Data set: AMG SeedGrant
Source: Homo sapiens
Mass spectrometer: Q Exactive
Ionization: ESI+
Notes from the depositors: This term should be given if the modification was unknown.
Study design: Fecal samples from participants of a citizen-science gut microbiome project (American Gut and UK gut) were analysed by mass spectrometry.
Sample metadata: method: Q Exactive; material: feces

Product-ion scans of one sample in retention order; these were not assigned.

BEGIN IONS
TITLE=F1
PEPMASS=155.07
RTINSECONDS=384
90.948 5
95.049 100
97.065 11
113.964 27
123.044 6
125.060 12
127.075 23
131.974 14
155.070 46
END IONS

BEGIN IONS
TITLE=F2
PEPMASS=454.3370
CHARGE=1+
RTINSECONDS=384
199.169 100
313.273 24
437.311 10
END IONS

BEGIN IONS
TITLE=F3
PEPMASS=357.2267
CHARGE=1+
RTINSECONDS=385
79.055 11
81.070 24
93.070 15
95.086 38
107.086 33
109.101 11
121.101 42
135.117 27
149.132 11
177.164 100
195.174 4
237.185 21
297.205 13
END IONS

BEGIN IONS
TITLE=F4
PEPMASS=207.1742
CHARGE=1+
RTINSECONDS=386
81.070 13
83.086 5
93.070 6
95.086 17
97.102 5
107.086 9
109.102 13
115.964 4
119.086 10
121.102 9
123.117 8
133.101 15
137.096 8
147.117 9
149.133 6
161.132 4
189.164 62
207.174 100
END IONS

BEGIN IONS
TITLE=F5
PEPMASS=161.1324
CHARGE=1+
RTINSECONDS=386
79.055 2
81.070 7
91.055 15
93.070 8
95.086 3
105.070 29
119.086 54
133.101 40
161.132 100
END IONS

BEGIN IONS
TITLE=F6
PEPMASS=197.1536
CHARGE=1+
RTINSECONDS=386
81.070 30
83.086 11
91.055 5
93.070 7
95.086 48
97.065 5
97.102 7
105.070 13
107.086 8
119.086 24
121.101 13
123.080 10
133.101 17
135.117 22
137.132 41
161.132 100
179.143 87
197.153 9
END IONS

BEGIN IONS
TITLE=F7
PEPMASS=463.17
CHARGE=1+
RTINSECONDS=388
397.113 8
417.138 22
422.143 10
435.149 36
440.155 100
458.165 42
END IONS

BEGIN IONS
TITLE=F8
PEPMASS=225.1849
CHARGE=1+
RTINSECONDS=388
81.070 29
83.086 12
95.086 39
97.102 16
107.086 5
109.101 26
119.086 6
123.117 18
133.101 9
137.096 5
147.116 5
165.164 5
179.179 13
189.164 23
197.190 100
207.174 20
225.184 6
END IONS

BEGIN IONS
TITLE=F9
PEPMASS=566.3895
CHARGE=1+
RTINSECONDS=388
89.060 16
133.086 17
177.112 6
205.158 8
223.169 100
549.363 16
566.389 12
END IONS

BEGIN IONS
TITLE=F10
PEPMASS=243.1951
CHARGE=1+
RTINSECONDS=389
81.070 34
83.086 24
95.086 63
97.101 21
107.086 8
109.101 55
119.086 7
121.101 8
123.117 35
133.101 13
137.096 8
165.164 30
179.179 24
183.174 38
189.163 55
197.190 100
207.174 56
225.185 43
END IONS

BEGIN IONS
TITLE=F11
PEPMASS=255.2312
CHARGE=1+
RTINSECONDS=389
81.070 44
83.086 48
85.102 27
95.086 38
97.065 24
97.102 46
109.102 31
111.080 25
121.101 41
123.117 29
125.096 27
135.117 53
139.112 30
149.132 56
153.127 28
163.148 37
219.210 100
237.221 67
END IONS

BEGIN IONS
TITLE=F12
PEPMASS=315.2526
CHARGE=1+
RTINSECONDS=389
81.070 17
95.086 9
97.102 15
111.117 12
121.101 47
123.081 9
123.117 14
125.133 9
141.127 82
159.138 7
195.174 8
233.226 27
251.236 25
253.252 9
255.231 24
261.221 12
279.231 100
297.242 30
END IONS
